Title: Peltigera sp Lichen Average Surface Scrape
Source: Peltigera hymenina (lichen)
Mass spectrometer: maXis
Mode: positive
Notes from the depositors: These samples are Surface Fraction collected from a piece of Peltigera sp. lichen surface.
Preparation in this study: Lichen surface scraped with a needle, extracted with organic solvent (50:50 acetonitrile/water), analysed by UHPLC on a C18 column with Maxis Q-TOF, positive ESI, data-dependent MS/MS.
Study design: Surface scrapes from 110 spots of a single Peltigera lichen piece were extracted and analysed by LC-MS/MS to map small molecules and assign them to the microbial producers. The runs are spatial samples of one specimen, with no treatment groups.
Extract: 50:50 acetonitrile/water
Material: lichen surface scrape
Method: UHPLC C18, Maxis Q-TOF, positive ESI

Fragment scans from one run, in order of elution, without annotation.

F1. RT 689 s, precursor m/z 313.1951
51.9073 , 5 / 78.9027 , 7 / 94.0041 , 7 / 131.0877 , 6 / 151.0263 , 7 / 203.0298 , 6 / 209.1097 , 6 / 212.9086 , 8 / 214.2467 , 6 / 224.1411 , 10 / 245.8874 , 5 / 257.1492 , 6 / 264.8954 , 6 / 273.8851 , 7 / 289.0605 , 5 / 291.8895 , 7 / 295.1631 , 6 / 300.2490 , 8 / 311.2086 , 7 / 311.2742 , 14 / 313.1979 , 100.

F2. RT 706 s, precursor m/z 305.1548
105.0500 , 3 / 128.1196 , 3 / 145.8542 , 3 / 168.9722 , 4 / 173.1372 , 4 / 187.0941 , 3 / 194.8667 , 3 / 195.1308 , 3 / 197.8841 , 3 / 201.8802 , 5 / 207.1459 , 3 / 210.0492 , 4 / 219.1043 , 3 / 219.1367 , 3 / 221.1241 , 3 / 225.9029 , 3 / 226.2590 , 4 / 227.1430 , 4 / 227.8876 , 3 / 230.8930 , 3 / 252.8840 , 3 / 257.2575 , 3 / 258.3093 , 3 / 258.8918 , 3 / 262.8523 , 5 / 263.8907 , 7 / 271.9126 , 5 / 280.8763 , 3 / 281.9001 , 4 / 293.2039 , 3 / 297.7198 , 4 / 305.1563 , 100.

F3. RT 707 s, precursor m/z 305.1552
122.0829 , 3 / 137.9108 , 3 / 146.8272 , 4 / 158.0907 , 4 / 161.8744 , 5 / 172.8626 , 4 / 176.0435 , 4 / 187.1679 , 3 / 207.2036 , 5 / 208.0611 , 4 / 217.1089 , 5 / 223.1655 , 3 / 237.8834 , 5 / 239.8984 , 4 / 240.1050 , 3 / 241.9094 , 4 / 244.8779 , 4 / 247.8896 , 3 / 254.7586 , 4 / 256.0341 , 3 / 256.1232 , 4 / 256.2623 , 8 / 257.2634 , 6 / 261.2611 , 4 / 262.8548 , 5 / 279.9103 , 3 / 283.8400 , 3 / 283.8735 , 3 / 286.9165 , 3 / 299.8947 , 3 / 305.1560 , 100.

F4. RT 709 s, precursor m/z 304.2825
88.0763 , 3 / 100.9380 , 4 / 118.0854 , 7 / 159.9030 , 3 / 188.1416 , 4 / 193.9101 , 4 / 206.0767 , 3 / 209.2460 , 3 / 210.2174 , 3 / 220.9090 , 3 / 221.0865 , 3 / 224.2376 , 3 / 227.1473 , 3 / 230.2411 , 3 / 231.8506 , 3 / 236.8842 , 3 / 239.8125 , 3 / 247.0760 , 3 / 253.1288 , 3 / 256.2632 , 27 / 257.2712 , 6 / 262.8920 , 4 / 263.9014 , 5 / 265.1461 , 3 / 273.9062 , 3 / 278.7831 , 3 / 278.8662 , 3 / 280.8540 , 3 / 281.9258 , 4 / 283.8808 , 3 / 286.2600 , 3 / 291.9079 , 3 / 304.2847 , 100.

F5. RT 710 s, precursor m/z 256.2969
111.9637 , 5 / 135.0463 , 4 / 136.0775 , 4 / 138.9248 , 5 / 143.9093 , 4 / 144.1744 , 8 / 145.1719 , 5 / 159.0708 , 4 / 161.9251 , 5 / 167.8723 , 4 / 168.9417 , 5 / 172.0786 , 4 / 175.0731 , 4 / 183.9094 , 4 / 188.0786 , 4 / 195.8715 , 3 / 195.9132 , 4 / 196.9016 , 5 / 196.9734 , 5 / 197.0963 , 4 / 197.9999 , 4 / 213.9166 , 13 / 214.9181 , 4 / 218.9282 , 4 / 219.1588 , 5 / 233.9339 , 5 / 235.8741 , 4 / 236.9400 , 7 / 240.1933 , 7 / 241.2352 , 4 / 243.8296 , 4 / 244.0348 , 3 / 246.1037 , 5 / 256.2989 , 100.

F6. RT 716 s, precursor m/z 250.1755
91.0410 , 6 / 167.9137 , 6 / 188.9505 , 7 / 193.2482 , 8 / 196.0026 , 8 / 200.1258 , 7 / 203.1215 , 6 / 203.9336 , 7 / 208.9480 , 12 / 209.0703 , 7 / 209.1164 , 6 / 219.9367 , 7 / 233.1129 , 5 / 250.1759 , 100.

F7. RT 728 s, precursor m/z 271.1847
87.0389 , 11 / 107.0897 , 10 / 111.1122 , 8 / 113.0550 , 8 / 115.0744 , 9 / 123.1142 , 7 / 141.0912 , 8 / 155.9731 , 7 / 156.0924 , 8 / 158.9625 , 7 / 172.9933 , 9 / 176.9583 , 7 / 178.1278 , 8 / 181.9601 , 7 / 184.8956 , 7 / 191.9440 , 7 / 201.1656 , 9 / 212.2388 , 8 / 221.2724 , 6 / 228.9666 , 5 / 229.2238 , 11 / 232.9210 , 8 / 236.1703 , 7 / 236.9325 , 8 / 236.9693 , 10 / 248.0116 , 7 / 269.1010 , 8 / 271.1876 , 100.

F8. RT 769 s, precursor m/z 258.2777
187.1671 , 43 / 197.8168 , 57 / 201.8599 , 47 / 203.0493 , 61 / 217.1548 , 46 / 218.8504 , 41 / 221.1442 , 38 / 222.2496 , 45 / 236.9531 , 39 / 241.0300 , 41 / 246.9930 , 51 / 253.7894 , 46 / 256.2618 , 43 / 256.2983 , 95 / 258.2742 , 100.

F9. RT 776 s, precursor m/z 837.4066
242.9257 , 6 / 306.6952 , 5 / 330.2763 , 6 / 348.1526 , 5 / 362.9194 , 6 / 425.3042 , 5 / 512.1192 , 5 / 514.3376 , 8 / 584.6733 , 6 / 658.8609 , 5 / 670.3956 , 7 / 675.3157 , 6 / 675.3698 , 6 / 676.3394 , 4 / 776.1981 , 5 / 798.1321 , 5 / 802.4507 , 5 / 833.5702 , 7 / 837.4066 , 100.

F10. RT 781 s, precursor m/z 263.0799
77.9561 , 2 / 97.0934 , 2 / 112.0832 , 2 / 119.1142 , 2 / 130.0346 , 2 / 132.0390 , 2 / 144.1665 , 2 / 151.1410 , 2 / 153.9434 , 2 / 156.9908 , 2 / 159.8592 , 3 / 172.8854 , 2 / 186.2397 , 3 / 188.2115 , 2 / 193.9532 , 3 / 195.0747 , 2 / 204.2622 , 2 / 204.8999 , 2 / 206.0794 , 3 / 206.1354 , 2 / 207.0834 , 4 / 217.0733 , 3 / 219.0904 , 8 / 224.9580 , 3 / 233.0645 , 3 / 234.0799 , 6 / 235.0833 , 14 / 245.0762 , 2 / 245.1759 , 2 / 251.1425 , 3 / 253.7165 , 2 / 261.0445 , 2 / 261.1293 , 100 / 263.0798 , 84.

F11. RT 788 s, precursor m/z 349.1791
111.8878 , 9 / 155.9011 , 9 / 183.0411 , 7 / 201.7760 , 9 / 205.9448 , 7 / 207.1630 , 6 / 219.8979 , 7 / 222.9009 , 7 / 227.2274 , 8 / 254.9364 , 7 / 272.9777 , 9 / 293.1396 , 6 / 297.7924 , 7 / 305.8663 , 7 / 311.3101 , 7 / 324.7510 , 10 / 329.3186 , 7 / 336.1658 , 7 / 346.9320 , 6 / 347.0543 , 6 / 347.1792 , 7 / 347.2355 , 6 / 349.1829 , 100.

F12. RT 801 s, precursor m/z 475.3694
110.1119 , 5 / 146.8708 , 6 / 153.1206 , 6 / 161.0224 , 8 / 227.7412 , 6 / 248.1470 , 6 / 249.1820 , 100 / 250.1073 , 7 / 250.1845 , 38 / 251.1755 , 6 / 251.2010 , 5 / 276.9947 , 6 / 296.9486 , 6 / 321.3318 , 5 / 328.2870 , 5 / 359.0103 , 6 / 359.1460 , 7 / 368.9511 , 5 / 372.0159 , 6 / 372.1503 , 6 / 387.8278 , 7 / 397.7959 , 5 / 442.2923 , 6 / 461.4162 , 5 / 473.3635 , 5.

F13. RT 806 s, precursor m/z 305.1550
110.1429 , 3 / 130.9671 , 3 / 159.1106 , 2 / 161.8690 , 3 / 169.9984 , 2 / 170.9703 , 3 / 230.0953 , 2 / 241.1327 , 3 / 249.1841 , 11 / 249.2228 , 2 / 280.8670 , 3 / 303.1178 , 2 / 305.1558 , 100.

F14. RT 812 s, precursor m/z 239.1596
133.0831 , 5 / 169.0817 , 7 / 171.1324 , 6 / 178.1151 , 6 / 179.1099 , 5 / 181.9875 , 5 / 183.9112 , 6 / 186.9098 , 6 / 188.9261 , 7 / 190.7965 , 6 / 194.1847 , 6 / 195.1200 , 5 / 197.0966 , 7 / 219.0552 , 5 / 237.1019 , 6 / 239.1615 , 100.

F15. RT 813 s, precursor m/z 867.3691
146.0881 , 3 / 170.9684 , 3 / 220.9298 , 4 / 231.8356 , 3 / 240.1611 , 3 / 241.1677 , 4 / 300.9062 , 3 / 344.7676 , 3 / 359.9502 , 5 / 394.3541 , 4 / 405.0499 , 3 / 409.0252 , 3 / 413.4158 , 2 / 420.6718 , 4 / 426.7639 , 4 / 432.9910 , 3 / 437.1847 , 2 / 438.1918 , 3 / 439.1380 , 3 / 442.1504 , 4 / 451.2365 , 3 / 453.1680 , 100 / 453.5471 , 5 / 454.1685 , 31 / 455.1736 , 27 / 455.2393 , 2 / 456.1663 , 5 / 456.2137 , 4 / 489.7640 , 4 / 651.9028 , 3 / 669.0739 , 3 / 694.9999 , 3 / 813.3660 , 3.

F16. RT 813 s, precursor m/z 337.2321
135.0790 , 2 / 140.0511 , 3 / 141.9573 , 2 / 142.9395 , 2 / 145.1011 , 2 / 166.0699 , 2 / 203.0963 , 2 / 205.1551 , 2 / 210.2061 , 2 / 212.0468 , 4 / 213.0755 , 2 / 218.9964 , 2 / 227.0803 , 3 / 228.0630 , 2 / 233.0647 , 2 / 236.0902 , 4 / 239.1625 , 13 / 240.1595 , 2 / 242.0495 , 3 / 251.3021 , 2 / 259.9189 , 2 / 271.1171 , 2 / 280.1110 , 2 / 281.1747 , 2 / 290.1155 , 3 / 291.7519 , 2 / 297.9411 , 2 / 299.0736 , 2 / 299.7440 , 2 / 300.0784 , 3 / 314.7762 , 2 / 317.0970 , 2 / 317.8311 , 2 / 319.3160 , 2 / 335.2662 , 2 / 337.2356 , 100.

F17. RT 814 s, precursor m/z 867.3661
104.0858 , 4 / 203.1020 , 3 / 281.0445 , 4 / 308.0573 , 5 / 359.0258 , 4 / 380.9760 , 4 / 437.1992 , 3 / 449.9059 , 3 / 453.0566 , 5 / 453.1715 , 100 / 454.1713 , 19 / 455.1775 , 27 / 456.1858 , 5 / 457.1710 , 4 / 545.9150 , 3 / 553.9945 , 3 / 599.7629 , 4 / 668.0657 , 5 / 681.4769 , 3 / 707.5233 , 4 / 776.1122 , 3.

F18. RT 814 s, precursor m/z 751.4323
108.0996 , 2 / 111.1147 , 2 / 127.0322 , 2 / 153.9445 , 1 / 182.1058 , 2 / 182.9286 , 2 / 187.1059 , 2 / 211.0727 , 1 / 216.1633 , 1 / 237.2675 , 2 / 238.7352 , 2 / 255.2870 , 2 / 260.2881 , 2 / 263.1538 , 2 / 272.2193 , 2 / 273.8341 , 2 / 281.1413 , 2 / 329.9521 , 2 / 335.2115 , 2 / 337.2350 , 100 / 337.3138 , 2 / 337.3593 , 2 / 338.1770 , 2 / 338.2386 , 31 / 339.2420 , 3 / 340.2324 , 3 / 420.3169 , 2 / 434.2305 , 1 / 437.1344 , 2 / 437.1940 , 37 / 438.1935 , 9 / 439.2013 , 2 / 441.0590 , 2 / 460.1676 , 2 / 521.2963 , 2 / 583.7134 , 1.

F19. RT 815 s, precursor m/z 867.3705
184.8904 , 8 / 224.9799 , 7 / 237.1779 , 7 / 246.9254 , 7 / 249.1667 , 6 / 292.2034 , 7 / 298.9752 , 6 / 435.7734 , 6 / 437.1975 , 4 / 438.3366 , 6 / 448.3061 , 7 / 452.3210 , 5 / 453.1672 , 100 / 454.1648 , 34 / 455.1701 , 12 / 456.1774 , 14 / 456.5061 , 6 / 469.0733 , 7 / 616.8190 , 6 / 636.8204 , 7 / 650.7787 , 7 / 671.8966 , 9 / 694.9564 , 6 / 757.1038 , 7.

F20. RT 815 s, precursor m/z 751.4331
102.9636 , 1 / 129.0452 , 1 / 154.0923 , 2 / 177.9023 , 1 / 188.1604 , 1 / 206.7598 , 1 / 209.0959 , 1 / 225.1322 , 1 / 231.1900 , 2 / 231.8653 , 1 / 250.3022 , 1 / 252.8783 , 1 / 255.0033 , 2 / 259.0685 , 1 / 266.3170 , 2 / 267.1946 , 1 / 268.2074 , 1 / 276.6996 , 1 / 297.8029 , 1 / 303.1123 , 1 / 324.0056 , 1 / 334.3766 , 1 / 336.0492 , 1 / 337.1365 , 1 / 337.2344 , 100 / 338.2393 , 18 / 339.2365 , 3 / 342.4130 , 2 / 393.1447 , 1 / 435.1961 , 1 / 437.1945 , 18 / 437.2537 , 1 / 438.1934 , 5 / 439.2053 , 2 / 440.2305 , 1 / 589.3707 , 1.

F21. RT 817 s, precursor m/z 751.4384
107.9749 , 3 / 127.1347 , 3 / 136.9678 , 3 / 147.1695 , 4 / 154.1240 , 3 / 178.0000 , 4 / 183.0838 , 3 / 210.1761 , 3 / 236.2250 , 3 / 259.3275 , 3 / 274.8744 , 3 / 291.2644 , 4 / 293.2003 , 4 / 294.0340 , 3 / 302.8275 , 4 / 335.8295 , 3 / 336.3294 , 3 / 336.9684 , 3 / 337.2337 , 100 / 337.3229 , 3 / 338.2358 , 26 / 339.2360 , 3 / 364.9654 , 3 / 394.2495 , 3 / 437.0703 , 4 / 437.1917 , 43 / 438.1935 , 12 / 439.1945 , 3 / 452.8255 , 3 / 456.7176 , 4 / 491.2781 , 3 / 534.8037 , 3 / 687.9521 , 3.

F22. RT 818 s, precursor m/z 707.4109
173.0269 , 3 / 188.0233 , 3 / 194.7887 , 3 / 210.1903 , 2 / 219.0863 , 3 / 223.0428 , 4 / 284.7821 , 4 / 293.2060 , 13 / 294.2081 , 3 / 318.2124 , 2 / 377.0484 , 2 / 380.0457 , 3 / 391.2434 , 3 / 393.0170 , 2 / 396.1879 , 3 / 396.9846 , 3 / 402.3602 , 3 / 406.1218 , 3 / 427.0205 , 3 / 429.7393 , 2 / 437.1933 , 100 / 437.2897 , 2 / 438.1961 , 25 / 439.0741 , 3 / 439.1982 , 9 / 516.2700 , 2 / 519.7717 , 3 / 529.8803 , 4 / 547.2749 , 3 / 616.3131 , 2 / 618.9294 , 3 / 648.5392 , 3 / 664.1573 , 3 / 665.3530 , 3 / 669.4356 , 3 / 705.3922 , 3.

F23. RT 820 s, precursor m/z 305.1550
51.0505 , 4 / 106.8775 , 3 / 109.0697 , 3 / 123.1337 , 4 / 125.0607 , 4 / 144.9997 , 4 / 149.0419 , 4 / 150.0593 , 4 / 151.0609 , 4 / 154.0845 , 4 / 159.0804 , 4 / 160.0786 , 4 / 165.0702 , 4 / 173.1816 , 4 / 192.0044 , 3 / 193.8345 , 5 / 209.0144 , 4 / 209.9771 , 5 / 219.8650 , 4 / 223.9447 , 4 / 227.0260 , 3 / 231.2742 , 5 / 239.0231 , 7 / 240.8668 , 3 / 248.9902 , 4 / 255.8902 , 4 / 258.0380 , 4 / 261.1287 , 4 / 263.0556 , 4 / 268.7873 , 3 / 271.0337 , 3 / 280.8596 , 4 / 287.0845 , 3 / 288.1308 , 3 / 303.1307 , 33 / 305.1559 , 100.

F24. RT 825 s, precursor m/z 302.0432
97.1016 , 77 / 113.0571 , 70 / 128.0409 , 70 / 128.9592 , 66 / 141.0558 , 93 / 153.0586 , 80 / 154.9531 , 79 / 155.9880 , 80 / 166.1667 , 82 / 172.9933 , 68 / 173.0169 , 68 / 174.0132 , 100 / 178.1623 , 70 / 181.9789 , 62 / 184.1064 , 54 / 189.0869 , 93 / 206.1676 , 86 / 209.1965 , 88 / 219.8742 , 70 / 238.0091 , 70 / 249.1067 , 86 / 249.8958 , 62 / 260.0623 , 64 / 262.8461 , 73 / 275.8821 , 70 / 284.0511 , 64 / 302.0400 , 55.

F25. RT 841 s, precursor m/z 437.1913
117.9943 , 3 / 141.9555 , 4 / 172.0862 , 5 / 251.1340 , 3 / 281.0201 , 4 / 342.1513 , 3 / 350.3174 , 3 / 352.3767 , 4 / 357.3408 , 4 / 358.7795 , 4 / 361.6542 , 5 / 362.0669 , 4 / 373.1907 , 3 / 375.7173 , 4 / 378.7325 , 4 / 386.1277 , 3 / 386.3937 , 4 / 388.3563 , 4 / 389.8167 , 4 / 403.8159 , 3 / 412.9622 , 3 / 418.0416 , 4 / 421.1686 , 3 / 421.3620 , 8 / 422.3602 , 7 / 434.1211 , 4 / 435.1833 , 4 / 435.2290 , 4 / 435.2871 , 5 / 435.3702 , 4 / 437.1929 , 100.

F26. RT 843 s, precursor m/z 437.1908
128.8481 , 9 / 199.1827 , 8 / 207.0998 , 10 / 212.0150 , 8 / 222.1461 , 7 / 251.1617 , 7 / 259.0965 , 9 / 272.1946 , 8 / 302.8653 , 7 / 303.1182 , 9 / 308.1776 , 8 / 320.2465 , 10 / 335.9422 , 11 / 357.3496 , 15 / 364.3189 , 7 / 365.1552 , 8 / 381.2961 , 8 / 382.3073 , 8 / 383.3094 , 9 / 393.1867 , 7 / 400.0917 , 11 / 415.1967 , 8 / 417.2961 , 7 / 421.3572 , 18 / 422.3561 , 8 / 422.4101 , 12 / 434.1862 , 8 / 434.2567 , 9 / 435.1074 , 9 / 435.2984 , 8 / 435.3607 , 9 / 437.1913 , 100.

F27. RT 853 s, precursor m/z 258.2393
81.0802 , 45 / 109.9011 , 38 / 110.0493 , 45 / 125.1236 , 45 / 179.1019 , 35 / 183.1708 , 32 / 189.8656 , 56 / 200.8615 , 37 / 205.0552 , 44 / 212.1901 , 41 / 212.8633 , 47 / 225.8859 , 39 / 227.1290 , 42 / 228.8872 , 49 / 235.8989 , 33 / 240.2282 , 88 / 241.2085 , 32 / 241.2294 , 83 / 247.0698 , 40 / 258.2427 , 100.

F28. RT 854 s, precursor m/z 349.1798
122.8866 , 7 / 173.1265 , 8 / 185.0739 , 6 / 191.9160 , 6 / 215.9222 , 6 / 245.8531 , 7 / 250.2164 , 5 / 267.9231 , 5 / 280.2226 , 11 / 284.9636 , 6 / 307.0292 , 7 / 309.0688 , 5 / 317.3113 , 7 / 320.2431 , 5 / 333.3027 , 9 / 347.0719 , 6 / 347.1758 , 7 / 347.2217 , 15 / 349.1821 , 100.

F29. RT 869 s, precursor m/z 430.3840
154.1286 , 9 / 172.0333 , 7 / 226.9493 , 15 / 263.2842 , 8 / 270.8594 , 10 / 296.2818 , 9 / 311.2919 , 78 / 312.2880 , 19 / 313.3347 , 8 / 370.0742 , 7 / 371.1925 , 9 / 430.3850 , 100.

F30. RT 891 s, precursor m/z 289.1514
120.9616 , 5 / 133.9358 , 6 / 140.9541 , 5 / 149.1393 , 8 / 177.0328 , 7 / 219.9213 , 5 / 220.9265 , 5 / 222.0101 , 6 / 227.0982 , 6 / 229.1876 , 8 / 230.1890 , 5 / 233.0914 , 33 / 241.1915 , 6 / 245.1082 , 6 / 251.1030 , 6 / 252.0367 , 5 / 263.8529 , 5 / 264.9671 , 7 / 281.1634 , 6 / 287.3006 , 7 / 289.1540 , 100.
